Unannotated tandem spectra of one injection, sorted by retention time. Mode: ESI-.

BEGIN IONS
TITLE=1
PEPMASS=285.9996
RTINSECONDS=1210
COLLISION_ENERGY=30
59.014 100
83.997 10
225.979 29
226.987 14
END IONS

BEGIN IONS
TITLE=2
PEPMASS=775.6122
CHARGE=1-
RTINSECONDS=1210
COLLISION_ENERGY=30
114.998 5
305.250 8
441.876 5
547.298 6
715.589 100
716.592 23
END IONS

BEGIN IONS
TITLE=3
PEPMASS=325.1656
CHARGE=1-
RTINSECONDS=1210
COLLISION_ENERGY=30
182.190 100
END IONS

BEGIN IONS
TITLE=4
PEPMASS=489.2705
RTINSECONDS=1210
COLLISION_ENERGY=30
61.988 82
87.008 93
399.990 100
446.091 73
END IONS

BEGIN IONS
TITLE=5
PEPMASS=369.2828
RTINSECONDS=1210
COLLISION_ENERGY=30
59.014 20
99.009 27
106.090 10
118.086 11
171.794 11
175.111 11
218.071 10
299.683 10
313.042 12
369.283 100
END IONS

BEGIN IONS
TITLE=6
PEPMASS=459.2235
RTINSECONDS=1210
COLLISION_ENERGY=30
59.014 100
71.910 28
154.814 26
170.046 31
200.858 31
380.357 34
END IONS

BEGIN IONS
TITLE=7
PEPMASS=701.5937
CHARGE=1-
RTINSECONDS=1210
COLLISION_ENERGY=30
95.141 20
96.208 20
96.818 19
99.549 20
133.324 18
383.977 20
641.576 100
END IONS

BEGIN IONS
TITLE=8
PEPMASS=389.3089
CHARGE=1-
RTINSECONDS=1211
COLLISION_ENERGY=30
59.014 100
END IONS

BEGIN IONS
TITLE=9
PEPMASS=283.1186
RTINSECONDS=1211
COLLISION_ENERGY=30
282.252 1
283.199 1
283.264 100
283.347 1
END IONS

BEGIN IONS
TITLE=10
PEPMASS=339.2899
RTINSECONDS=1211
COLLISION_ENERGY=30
61.988 19
68.053 14
78.926 13
173.806 13
339.287 100
END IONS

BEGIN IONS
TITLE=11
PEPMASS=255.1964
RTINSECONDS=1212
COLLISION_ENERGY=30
173.045 17
255.200 100
END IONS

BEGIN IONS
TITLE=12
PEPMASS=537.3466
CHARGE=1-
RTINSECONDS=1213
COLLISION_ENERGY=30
59.014 100
140.167 25
193.180 27
477.327 78
END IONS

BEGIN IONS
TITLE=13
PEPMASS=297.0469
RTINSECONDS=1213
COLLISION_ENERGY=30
61.030 54
89.945 46
121.030 100
199.003 45
END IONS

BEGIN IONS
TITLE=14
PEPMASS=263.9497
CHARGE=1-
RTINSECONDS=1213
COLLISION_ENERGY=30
52.942 66
54.899 73
59.014 100
88.277 83
END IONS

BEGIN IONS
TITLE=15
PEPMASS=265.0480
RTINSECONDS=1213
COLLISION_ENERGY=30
52.686 37
55.727 41
62.459 37
66.781 35
121.030 100
184.575 42
202.274 35
215.686 36
226.825 37
END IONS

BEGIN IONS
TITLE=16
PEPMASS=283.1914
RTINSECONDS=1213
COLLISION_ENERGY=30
283.199 1
283.264 100
283.327 1
283.347 1
END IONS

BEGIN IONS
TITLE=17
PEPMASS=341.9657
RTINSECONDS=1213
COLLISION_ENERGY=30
59.014 24
68.996 15
102.944 10
112.985 100
END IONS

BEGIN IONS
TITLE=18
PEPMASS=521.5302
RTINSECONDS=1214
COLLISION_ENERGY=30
61.988 22
82.338 12
102.352 12
266.562 13
274.212 12
450.582 12
521.532 100
END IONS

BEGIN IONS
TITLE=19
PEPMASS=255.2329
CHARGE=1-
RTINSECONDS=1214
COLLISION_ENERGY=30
173.046 1
255.233 100
END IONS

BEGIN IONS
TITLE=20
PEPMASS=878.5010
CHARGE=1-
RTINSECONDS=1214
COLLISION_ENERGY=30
100.321 81
131.356 82
146.339 81
784.723 100
END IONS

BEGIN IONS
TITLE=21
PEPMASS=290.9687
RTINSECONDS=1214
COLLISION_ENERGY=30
59.014 15
61.988 100
127.001 9
232.248 5
244.974 4
END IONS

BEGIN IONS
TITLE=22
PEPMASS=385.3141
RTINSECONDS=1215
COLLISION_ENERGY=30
53.928 28
58.028 39
59.014 75
369.282 100
385.311 66
END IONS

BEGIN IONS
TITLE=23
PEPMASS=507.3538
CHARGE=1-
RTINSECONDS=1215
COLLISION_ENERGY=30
59.014 100
351.330 28
447.332 37
END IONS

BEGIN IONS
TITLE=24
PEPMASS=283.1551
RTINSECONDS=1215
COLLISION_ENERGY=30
283.264 100
END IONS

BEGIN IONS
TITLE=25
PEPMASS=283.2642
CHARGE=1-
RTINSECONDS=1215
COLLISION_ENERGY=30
283.198 1
283.264 100
283.347 1
END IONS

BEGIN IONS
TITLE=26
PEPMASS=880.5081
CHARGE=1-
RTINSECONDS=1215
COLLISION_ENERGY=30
137.167 100
267.230 89
360.932 97
383.882 95
610.393 90
687.964 89
END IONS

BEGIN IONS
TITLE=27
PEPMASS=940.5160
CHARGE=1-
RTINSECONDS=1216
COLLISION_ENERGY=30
121.029 100
225.752 2
285.834 3
496.178 3
936.327 3
END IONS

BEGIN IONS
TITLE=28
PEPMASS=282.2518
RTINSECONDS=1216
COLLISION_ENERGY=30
57.999 6
152.822 6
201.025 8
232.076 5
282.252 100
END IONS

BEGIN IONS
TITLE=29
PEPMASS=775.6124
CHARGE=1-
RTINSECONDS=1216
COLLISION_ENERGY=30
160.920 5
305.249 8
492.687 6
715.593 100
716.600 21
END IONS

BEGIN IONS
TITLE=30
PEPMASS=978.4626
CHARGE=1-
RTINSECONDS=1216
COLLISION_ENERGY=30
158.976 100
195.080 24
281.249 36
972.888 25
END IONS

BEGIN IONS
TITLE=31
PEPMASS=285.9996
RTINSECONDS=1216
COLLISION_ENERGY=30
59.014 100
201.978 12
225.977 12
229.137 11
END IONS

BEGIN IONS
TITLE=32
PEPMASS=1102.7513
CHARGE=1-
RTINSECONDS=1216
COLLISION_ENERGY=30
174.125 5
283.264 100
356.277 5
572.682 5
644.568 6
END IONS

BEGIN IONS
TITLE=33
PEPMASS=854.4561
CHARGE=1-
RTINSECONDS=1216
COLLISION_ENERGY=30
278.957 88
465.254 100
END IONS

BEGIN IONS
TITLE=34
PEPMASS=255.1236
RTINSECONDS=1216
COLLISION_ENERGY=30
255.123 1
255.200 5
255.233 100
END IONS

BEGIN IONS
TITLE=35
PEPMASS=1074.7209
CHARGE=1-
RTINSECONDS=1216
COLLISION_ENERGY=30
139.831 9
182.117 9
255.232 100
255.262 12
END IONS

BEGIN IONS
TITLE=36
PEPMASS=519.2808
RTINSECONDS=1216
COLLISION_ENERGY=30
59.014 100
112.985 76
118.924 54
178.816 54
242.100 51
249.136 55
END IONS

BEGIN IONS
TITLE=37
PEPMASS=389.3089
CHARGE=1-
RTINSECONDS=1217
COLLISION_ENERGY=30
59.014 100
END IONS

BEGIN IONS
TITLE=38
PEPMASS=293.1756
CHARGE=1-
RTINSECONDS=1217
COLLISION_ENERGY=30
61.988 20
193.160 100
249.186 68
293.178 73
END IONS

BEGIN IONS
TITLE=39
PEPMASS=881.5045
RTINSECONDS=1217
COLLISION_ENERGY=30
213.584 89
462.107 94
628.718 100
END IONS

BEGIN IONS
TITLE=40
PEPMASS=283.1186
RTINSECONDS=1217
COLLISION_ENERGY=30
282.253 1
283.264 100
283.347 1
END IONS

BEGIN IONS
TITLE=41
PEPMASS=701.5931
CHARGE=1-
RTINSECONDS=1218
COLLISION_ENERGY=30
232.781 14
292.984 14
335.545 15
335.626 14
641.573 100
END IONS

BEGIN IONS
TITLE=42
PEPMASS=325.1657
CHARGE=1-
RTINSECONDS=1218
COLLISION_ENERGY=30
59.014 100
108.976 66
177.782 72
208.874 59
END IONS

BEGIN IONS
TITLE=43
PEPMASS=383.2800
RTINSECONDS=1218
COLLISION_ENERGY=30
50.391 73
88.680 67
188.592 71
270.908 67
383.280 100
END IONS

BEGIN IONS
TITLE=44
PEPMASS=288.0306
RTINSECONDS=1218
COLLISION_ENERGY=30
59.014 100
203.973 13
227.973 17
228.981 4
END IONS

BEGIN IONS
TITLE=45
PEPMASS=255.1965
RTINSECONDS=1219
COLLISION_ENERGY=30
173.045 15
255.199 100
END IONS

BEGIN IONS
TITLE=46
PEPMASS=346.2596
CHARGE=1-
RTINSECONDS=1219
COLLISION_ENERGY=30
59.014 100
END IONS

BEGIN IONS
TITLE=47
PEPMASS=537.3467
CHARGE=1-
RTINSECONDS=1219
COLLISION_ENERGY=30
59.014 100
112.143 33
223.820 35
477.321 70
END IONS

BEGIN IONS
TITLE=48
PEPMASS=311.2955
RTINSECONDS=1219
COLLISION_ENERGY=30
70.888 13
83.025 20
223.207 39
230.912 14
311.297 100
END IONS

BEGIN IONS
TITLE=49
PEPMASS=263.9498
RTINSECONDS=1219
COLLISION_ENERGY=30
59.014 100
67.456 60
95.987 59
169.450 70
END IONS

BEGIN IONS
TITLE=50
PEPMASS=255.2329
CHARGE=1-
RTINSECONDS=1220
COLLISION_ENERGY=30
255.162 1
255.199 5
255.233 100
255.287 1
255.303 1
END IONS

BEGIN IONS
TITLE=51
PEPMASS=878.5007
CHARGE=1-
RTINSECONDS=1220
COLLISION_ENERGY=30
129.543 94
159.002 100
204.472 81
230.984 74
254.607 78
END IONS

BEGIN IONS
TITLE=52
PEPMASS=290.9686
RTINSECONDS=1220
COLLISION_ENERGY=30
59.014 13
61.988 100
75.895 4
127.001 6
184.953 5
END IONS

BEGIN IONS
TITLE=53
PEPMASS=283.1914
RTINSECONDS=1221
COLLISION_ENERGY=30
283.264 100
283.346 1
END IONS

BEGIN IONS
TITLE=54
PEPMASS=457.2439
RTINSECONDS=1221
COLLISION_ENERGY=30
59.014 100
116.113 56
218.947 54
END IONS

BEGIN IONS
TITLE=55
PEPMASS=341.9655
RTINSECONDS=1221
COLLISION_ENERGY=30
59.014 18
68.996 26
103.012 11
112.986 100
247.800 11
END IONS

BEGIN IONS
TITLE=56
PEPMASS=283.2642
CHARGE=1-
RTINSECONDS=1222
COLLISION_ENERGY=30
283.198 1
283.264 100
283.347 1
END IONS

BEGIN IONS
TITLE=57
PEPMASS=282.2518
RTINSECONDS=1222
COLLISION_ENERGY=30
50.496 6
56.281 7
73.526 7
197.465 5
282.252 100
END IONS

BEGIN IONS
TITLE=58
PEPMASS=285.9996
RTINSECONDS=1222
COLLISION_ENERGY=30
59.014 100
110.952 12
201.978 15
262.710 14
END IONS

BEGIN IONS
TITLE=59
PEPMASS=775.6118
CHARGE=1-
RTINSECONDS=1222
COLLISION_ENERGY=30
107.850 5
314.065 6
548.775 6
715.592 100
716.593 16
END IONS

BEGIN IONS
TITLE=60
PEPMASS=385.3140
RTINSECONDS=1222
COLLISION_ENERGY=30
59.014 77
86.902 32
91.022 56
102.094 29
369.284 100
385.312 54
END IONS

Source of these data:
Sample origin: Caenorhabditis elegans
MS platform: Thermo Orbitrap ID-X Tribrid
Study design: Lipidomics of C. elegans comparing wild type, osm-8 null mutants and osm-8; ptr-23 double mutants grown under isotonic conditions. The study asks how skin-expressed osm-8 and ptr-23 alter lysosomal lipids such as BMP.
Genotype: osm-8(dr170) mutant
Method: negative mode lipidomics, C18
Medium: NGM plates with OP50, 51 mM NaCl
Material: whole worms (day 1 adults)
Time: day 1 adult
Project: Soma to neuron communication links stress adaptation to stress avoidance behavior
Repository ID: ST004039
